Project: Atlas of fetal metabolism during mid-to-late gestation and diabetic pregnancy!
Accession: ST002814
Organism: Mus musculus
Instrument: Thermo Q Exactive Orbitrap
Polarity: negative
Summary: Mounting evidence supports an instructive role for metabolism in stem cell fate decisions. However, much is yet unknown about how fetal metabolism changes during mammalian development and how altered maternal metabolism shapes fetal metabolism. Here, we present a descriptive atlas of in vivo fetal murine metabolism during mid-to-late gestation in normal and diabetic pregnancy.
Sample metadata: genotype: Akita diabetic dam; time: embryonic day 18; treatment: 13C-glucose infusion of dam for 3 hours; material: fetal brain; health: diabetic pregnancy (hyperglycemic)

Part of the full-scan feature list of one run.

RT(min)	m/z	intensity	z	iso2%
8.23	392.094	3.1e4	-	-
8.23	303.057	2.9e4	-	-
8.23	86.023	2.4e4	-	-
8.28	349.062	1.9e5	-	-
8.28	558.060	1.3e5	-	-
8.28	304.042	1.1e5	-	-
8.28	162.021	8.2e4	-	-
8.28	182.954	6.9e4	-	-
8.28	354.070	6.9e4	-	-
8.28	305.046	6.6e4	-	-
8.28	162.039	6.6e4	-	-
8.28	306.049	6.3e4	-	-
8.28	307.052	5.7e4	-	-
8.28	274.103	5.5e4	-	-
8.28	191.046	4.2e4	-	-
8.28	308.097	3.7e4	-	-
8.28	304.059	3.0e4	-	-
8.28	213.076	2.3e4	-	-
8.28	100.021	1.4e4	-	-
8.28	245.031	1.3e4	-	-
8.34	229.010	1.4e5	-	-
8.34	99.007	1.3e5	-	-
8.34	343.018	9.4e4	-	-
8.34	206.011	7.3e4	-	-
8.34	341.107	7.0e4	-	-
8.34	182.988	6.4e4	-	-
8.34	192.986	5.4e4	-	-
8.34	346.028	4.8e4	-	-
8.34	260.022	4.5e4	-	-
8.34	344.021	4.2e4	-	-
8.34	130.997	4.1e4	-	-
8.34	194.011	3.9e4	-	-
8.34	208.045	3.0e4	-	-
8.34	74.992	2.8e4	-	-
8.34	445.048	2.8e4	-	-
8.34	165.031	2.6e4	-	-
8.34	105.934	2.2e4	-	-
8.34	247.047	2.1e4	-	-
8.34	184.932	1.8e4	-	-
8.34	381.200	1.6e4	-	-
